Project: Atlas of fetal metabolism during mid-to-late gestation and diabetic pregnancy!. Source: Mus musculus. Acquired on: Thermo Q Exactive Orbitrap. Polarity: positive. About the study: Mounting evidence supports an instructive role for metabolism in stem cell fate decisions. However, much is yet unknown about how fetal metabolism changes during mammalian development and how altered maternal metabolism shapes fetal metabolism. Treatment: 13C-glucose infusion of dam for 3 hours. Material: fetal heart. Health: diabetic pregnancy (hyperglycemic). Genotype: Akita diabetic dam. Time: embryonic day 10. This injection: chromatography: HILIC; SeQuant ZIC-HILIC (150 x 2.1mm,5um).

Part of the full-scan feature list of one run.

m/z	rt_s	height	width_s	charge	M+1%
212.059	600	1.3e5	76	-	-
290.097	600	1.3e5	20	1	11
328.994	600	1.2e5	17	-	-
212.125	600	8.0e4	17	-	-
327.079	600	7.0e4	20	-	-
350.976	600	5.1e4	17	-	-
346.020	600	3.6e4	17	-	-
308.108	600	2.3e4	23	-	-
360.882	600	2.1e4	46	-	-
164.930	600	2.1e4	30	-	-
312.079	600	1.3e4	13	-	-
183.974	600	1.3e4	46	-	-
198.123	600	1.0e4	503	-	-
538.166	600	9.4e3	13	-	-
395.892	600	8.8e3	30	-	-
354.865	600	6.4e3	20	-	-
340.080	604	1.0e5	17	-	-
212.178	604	6.5e4	20	-	-
262.906	604	4.4e4	40	-	-
192.050	604	3.8e4	17	-	-
408.160	604	2.3e4	20	-	-
395.085	604	2.3e4	20	-	-
362.061	604	2.0e4	17	-	-
354.035	604	1.8e4	33	-	-
275.934	604	1.2e4	46	-	-
410.030	604	9.6e3	37	-	-
174.160	604	9.4e3	40	-	-
392.286	604	7.9e3	104	-	-
382.864	604	6.8e3	23	-	-
185.153	604	6.4e3	14	-	-
147.112	607	1.1e5	24	1	7
366.150	607	9.8e3	13	-	-
284.196	607	8.9e3	164	-	-
128.107	607	6.9e3	33	-	-
216.066	607	6.7e3	30	-	-
159.124	607	6.1e3	24	-	-
212.128	610	1.4e5	65	-	-
291.081	610	1.2e5	17	1	12
309.165	610	1.1e5	20	1	18
273.147	610	9.8e4	17	-	-
104.118	610	4.0e4	13	-	-
313.063	610	3.8e4	20	-	-
394.144	610	2.6e4	13	-	-
238.037	610	2.5e4	17	-	-
300.191	610	2.1e4	24	-	-
236.112	610	1.9e4	27	-	-
262.050	610	1.6e4	77	-	-
755.092	610	1.3e4	14	-	-
158.165	610	1.2e4	53	-	-
318.154	610	7.6e3	141	-	-
220.924	610	7.5e3	20	-	-
216.094	610	6.7e3	34	-	-
205.118	610	6.4e3	30	-	-
635.139	614	2.4e5	17	1	24
315.157	614	2.0e5	20	1	10
307.082	614	1.8e5	17	2	23
212.054	614	4.6e4	66	-	-
212.114	614	4.2e4	20	-	-
657.121	614	3.6e4	17	-	-
342.201	614	3.4e4	37	-	-
382.199	614	3.4e4	17	-	-
243.137	614	2.5e4	53	-	-
104.094	614	2.2e4	47	-	-
104.093	614	2.0e4	27	-	-
423.182	614	1.9e4	111	-	-
236.051	614	1.6e4	13	-	-
270.180	614	1.2e4	60	-	-
104.043	614	9.7e3	156	-	-
189.123	614	9.1e3	90	-	-
103.087	614	8.7e3	141	-	-
229.199	614	8.7e3	462	-	-
122.060	614	7.2e3	467	-	-
110.060	614	7.1e3	64	-	-
108.081	614	6.0e3	34	-	-
87.056	614	5.3e3	27	-	-
105.110	617	3.1e5	27	1	5
277.102	617	6.3e4	13	-	-
134.966	617	4.1e4	17	-	-
195.025	617	3.6e4	17	-	-
204.147	617	2.8e4	24	-	-
191.066	617	2.5e4	34	-	-
590.087	617	1.9e4	17	-	-
173.128	617	1.8e4	44	-	-
308.979	617	1.8e4	17	-	-
211.002	617	1.6e4	13	-	-
293.001	617	1.6e4	13	-	-
370.232	617	1.1e4	196	-	-
330.201	617	9.3e3	218	-	-
353.206	617	7.6e3	320	-	-
388.195	617	7.6e3	127	-	-
438.853	617	7.3e3	34	-	-
237.123	617	5.7e3	48	-	-
711.124	620	1.1e5	17	1	23
212.063	620	9.9e4	27	-	-
212.131	620	8.9e4	61	-	-
104.096	620	5.4e4	20	-	-
104.111	620	4.9e4	24	-	-
104.079	620	4.9e4	20	-	-
212.075	620	4.7e4	37	-	-
733.107	620	4.4e4	17	1	25
184.035	620	4.2e4	24	-	-
212.117	620	4.1e4	37	1	18
612.125	620	3.8e4	17	-	-
104.103	620	3.1e4	27	-	-
104.136	620	3.0e4	17	-	-
212.049	620	2.7e4	23	-	-
104.113	620	1.1e4	20	-	-
118.073	620	7.2e3	24	-	-
264.107	620	6.7e3	17	-	-
201.123	620	6.1e3	161	-	-
181.122	620	5.6e3	27	-	-
212.179	624	5.8e4	17	-	-
104.079	624	5.5e4	30	-	-
160.108	624	3.7e4	44	-	-
254.065	624	2.4e4	37	-	-
120.966	624	1.3e4	30	-	-
166.143	624	6.6e3	54	-	-
263.086	627	3.7e4	20	-	-
104.135	627	2.8e4	37	-	-
200.019	627	2.8e4	20	-	-
226.045	627	2.2e4	34	-	-
210.061	627	2.1e4	30	-	-
104.112	627	2.1e4	27	-	-
220.081	627	1.4e4	37	-	-
184.949	627	1.2e4	20	-	-
350.953	627	1.1e4	17	-	-
203.055	627	1.1e4	24	-	-
296.257	627	1.0e4	55	-	-
290.071	627	7.4e3	41	-	-
433.886	627	7.2e3	23	-	-
260.127	627	6.7e3	34	-	-
161.992	627	6.3e3	23	-	-
316.283	627	6.3e3	48	-	-
248.021	630	2.6e5	17	-	-
252.976	630	2.2e5	17	-	-
137.983	630	1.9e5	23	-	-
133.028	630	1.8e5	17	-	-
176.961	630	7.4e4	34	-	-
248.076	630	5.8e4	20	-	-
367.969	630	4.7e4	17	-	-
117.102	630	3.9e4	30	-	-
363.014	630	3.6e4	14	-	-
235.950	630	3.5e4	20	-	-
230.994	630	3.4e4	17	-	-
116.107	630	3.1e4	30	-	-
222.096	630	2.9e4	20	-	-
265.111	630	2.7e4	47	-	-
482.963	630	2.7e4	14	-	-
465.947	630	2.6e4	17	-	-
227.029	630	2.4e4	34	-	-
580.940	630	2.2e4	17	-	-
250.017	630	2.2e4	17	-	-
249.071	630	2.0e4	17	-	-
168.989	630	1.9e4	14	-	-
254.972	630	1.9e4	17	-	-
460.991	630	1.9e4	14	-	-
116.011	630	1.4e4	17	-	-
470.902	630	1.4e4	17	-	-
120.956	630	1.3e4	17	-	-
448.907	630	9.8e3	17	-	-
217.988	630	9.3e3	23	-	-
268.950	630	8.8e3	17	-	-
217.070	630	8.3e3	17	-	-
224.019	630	7.9e3	20	-	-
204.086	630	7.9e3	48	-	-
252.107	630	7.6e3	17	-	-
118.052	630	7.2e3	37	-	-
144.113	630	6.8e3	17	-	-
214.124	630	6.6e3	34	-	-
257.932	634	9.9e4	27	-	-
193.988	634	3.5e4	34	-	-
372.925	634	3.3e4	17	-	-
240.905	634	3.0e4	27	-	-
153.957	634	1.9e4	20	-	-
179.009	634	1.8e4	20	-	-
487.919	634	1.8e4	14	-	-
585.895	634	1.7e4	17	-	-
278.861	634	1.7e4	27	-	-
273.905	634	1.2e4	17	-	-
235.959	634	1.1e4	27	-	-
374.940	634	1.0e4	27	-	-
259.927	634	1.0e4	20	-	-
139.979	634	9.5e3	14	-	-
250.091	634	9.5e3	27	-	-
447.036	634	9.1e3	14	-	-
84.081	634	8.6e3	48	-	-
218.974	634	7.9e3	20	-	-
213.112	634	6.4e3	41	-	-
212.013	637	9.2e4	41	-	-
226.034	637	2.7e4	20	-	-
158.912	637	2.7e4	34	-	-
244.023	637	1.6e4	27	-	-
377.880	637	1.4e4	20	-	-
431.890	637	1.1e4	23	-	-
390.917	637	1.0e4	17	-	-
355.908	637	9.5e3	24	-	-
292.941	637	9.3e3	14	-	-
382.835	637	8.9e3	24	-	-
177.054	637	8.7e3	484	-	-
166.049	637	7.7e3	34	-	-
436.845	637	7.4e3	20	-	-
216.159	637	6.0e3	41	-	-
213.184	637	5.7e3	30	-	-
222.112	637	5.5e3	24	-	-
291.061	637	5.1e3	13	-	-
142.938	641	1.7e5	37	-	-
262.887	641	7.1e4	30	-	-
183.965	641	4.4e4	34	-	-
198.943	641	3.9e4	41	-	-
354.025	641	3.0e4	34	-	-
212.050	641	2.2e4	17	-	-
234.060	641	1.8e4	17	-	-
218.040	641	1.8e4	17	-	-
260.001	641	1.8e4	27	-	-
473.973	641	1.5e4	17	-	-
144.934	641	9.1e3	24	-	-
76.076	641	7.4e3	14	-	-
343.968	641	5.6e3	20	-	-
264.883	641	5.5e3	17	-	-
336.192	641	5.5e3	52	-	-
356.074	644	2.9e4	17	-	-
452.001	644	1.9e4	17	-	-
318.891	644	1.6e4	24	-	-
215.163	644	1.6e4	585	-	-
316.950	644	1.2e4	30	-	-
300.973	644	1.2e4	30	-	-
502.000	644	1.0e4	17	-	-
224.978	644	8.2e3	14	-	-
278.211	644	5.6e3	52	-	-
272.257	644	5.3e3	27	-	-
157.035	647	4.0e4	20	-	-
164.920	647	3.0e4	20	-	-
262.896	647	2.8e4	13	-	-
240.915	647	2.8e4	20	-	-
460.101	647	2.8e4	20	-	-
240.049	647	2.2e4	20	-	-
192.050	647	1.5e4	14	-	-
338.891	647	1.3e4	13	-	-
264.071	647	1.3e4	14	-	-
444.030	647	1.0e4	20	-	-
529.981	647	7.5e3	14	-	-
174.149	647	7.4e3	31	-	-
150.026	647	7.1e3	30	-	-
113.071	647	5.8e3	38	-	-
215.015	651	1.7e4	21	-	-
438.853	651	6.0e3	17	-	-
342.201	654	2.0e4	69	-	-
275.934	654	7.9e3	56	-	-
226.179	654	5.6e3	111	-	-
142.948	658	2.0e5	84	-	-
240.924	658	7.7e4	48	-	-
152.091	658	3.3e4	31	-	-
212.052	658	3.0e4	21	-	-
158.922	658	2.6e4	80	-	-
300.890	658	1.8e4	56	-	-
183.974	658	1.8e4	83	-	-
338.901	658	1.6e4	35	-	-
223.954	658	1.5e4	84	-	-
382.199	658	1.4e4	73	-	-
239.932	658	1.4e4	77	-	-
380.856	658	1.3e4	21	-	-
410.030	658	1.3e4	59	-	-
278.880	658	9.8e3	56	-	-
357.933	658	9.5e3	38	-	-
373.910	658	8.2e3	49	-	-
256.898	658	7.9e3	38	-	-
395.892	658	6.8e3	25	-	-
205.004	658	6.6e3	80	-	-
436.864	658	6.1e3	28	-	-
104.074	658	5.7e3	24	-	-
156.055	658	5.4e3	24	-	-
191.139	661	2.5e5	21	1	9
134.117	661	1.4e5	28	1	6
164.930	661	5.9e4	80	-	-
262.906	661	5.8e4	56	-	-
250.050	661	5.3e4	69	-	-
218.983	661	4.4e4	90	-	-
217.949	661	3.3e4	87	-	-
354.034	661	3.3e4	63	-	-
235.080	661	3.2e4	94	-	-
452.012	661	2.0e4	35	-	-
220.924	661	1.9e4	77	-	-
300.983	661	1.6e4	69	-	-
175.144	661	1.4e4	18	-	-
360.882	661	1.2e4	49	-	-
382.864	661	1.1e4	45	-	-
180.904	661	1.0e4	77	-	-
141.102	661	9.5e3	41	-	-
379.914	661	9.4e3	59	-	-
303.920	661	9.2e3	56	-	-
177.957	661	6.3e3	77	-	-
340.883	661	6.3e3	31	-	-
315.157	664	1.1e5	63	1	11
316.960	664	1.7e4	52	-	-
201.972	664	1.5e4	87	-	-
174.160	664	9.1e3	69	-	-
473.994	664	8.6e3	31	-	-
186.911	664	8.5e3	73	-	-
322.964	664	8.1e3	66	-	-
246.242	664	5.4e3	27	-	-
306.180	664	5.2e3	45	-	-
138.055	664	4.7e3	28	-	-
155.079	668	1.2e5	21	-	-
306.074	668	8.9e4	21	-	-
306.092	668	4.4e4	21	-	-
163.107	668	4.1e4	31	-	-
328.056	668	2.9e4	17	-	-
133.115	668	2.6e4	14	-	-
133.103	668	2.5e4	14	-	-
328.074	668	2.0e4	17	-	-
177.061	668	1.9e4	21	-	-
133.138	668	1.9e4	28	-	-
373.013	668	1.8e4	21	-	-
212.121	668	1.5e4	58	-	-
253.055	668	1.5e4	21	-	-
133.058	668	1.3e4	31	-	-
70.066	668	1.2e4	24	-	-
244.033	668	9.9e3	87	-	-
402.225	668	7.9e3	14	-	-
136.107	668	7.6e3	17	-	-
445.163	668	6.4e3	28	-	-
140.021	668	5.2e3	21	-	-
139.075	668	4.9e3	59	-	-
115.087	672	3.1e5	28	1	6
344.184	672	6.5e4	21	1	12
203.006	672	4.3e4	90	1	15
135.104	672	3.5e4	28	-	-
134.094	672	2.5e4	24	-	-
243.137	672	1.8e4	69	-	-
275.037	672	1.8e4	21	-	-
319.897	672	9.6e3	63	-	-
177.086	672	8.9e3	28	-	-
199.989	672	7.3e3	77	-	-
212.033	672	6.4e3	80	-	-
172.071	672	6.1e3	63	-	-
100.112	675	1.3e5	49	1	6
133.113	675	2.8e4	28	-	-
133.091	675	2.0e4	21	-	-
297.915	675	1.8e4	66	-	-
133.055	675	1.7e4	31	-	-
200.030	675	1.5e4	17	-	-
200.201	675	8.4e3	440	-	-
405.198	675	7.5e3	73	-	-
171.088	675	7.5e3	426	-	-
288.252	675	7.1e3	148	-	-
209.068	675	6.7e3	56	-	-
171.052	675	6.6e3	21	-	-
115.095	675	6.3e3	134	-	-
376.016	675	6.2e3	21	-	-
144.927	679	1.0e4	80	-	-
284.888	679	8.3e3	45	-	-
222.920	679	7.4e3	73	-	-
369.999	679	6.3e3	38	-	-
134.100	682	2.3e5	31	-	-
162.929	682	8.0e3	80	-	-
299.948	682	6.5e3	66	-	-
369.248	685	2.4e5	24	1	17
185.128	685	5.1e4	31	2	19
260.010	685	1.8e4	94	-	-
221.017	685	7.3e3	94	-	-
227.200	685	6.8e3	97	-	-
212.065	689	2.9e4	42	-	-
261.120	689	2.7e4	90	-	-
117.102	689	2.5e4	35	-	-
274.056	689	5.9e3	45	-	-
357.248	692	1.5e5	28	1	18
212.072	692	3.4e4	42	-	-
179.128	692	3.0e4	28	-	-
256.174	692	1.1e4	420	-	-
185.019	692	1.0e4	14	-	-
309.093	692	6.6e3	52	-	-
205.118	692	6.3e3	166	-	-
216.159	692	4.9e3	38	-	-
104.067	692	4.8e3	49	-	-
164.128	696	2.5e5	31	1	7
604.086	696	5.0e4	17	1	28
162.112	696	3.8e4	35	-	-
405.008	696	2.7e4	17	-	-
212.075	696	2.7e4	28	-	-
422.035	696	1.7e4	17	-	-
202.921	696	7.0e3	73	-	-
261.159	696	4.8e3	42	-	-
118.082	696	4.7e3	49	-	-
598.066	699	9.6e4	17	1	43
372.215	699	3.1e4	21	-	-
601.076	699	3.1e4	21	1	57
600.073	699	3.0e4	17	-	-
603.022	699	3.0e4	21	1	43
254.160	699	2.3e4	39	-	-
183.110	699	2.2e4	18	-	-
603.083	699	1.7e4	17	-	-
609.042	699	1.6e4	21	-	-
281.086	699	1.1e4	21	-	-
606.032	699	9.8e3	14	-	-
243.157	699	7.8e3	31	-	-
140.021	699	5.5e3	38	-	-
213.112	699	5.3e3	42	-	-
165.102	699	5.1e3	45	-	-
164.136	699	4.9e3	49	-	-
215.016	699	4.6e3	28	-	-
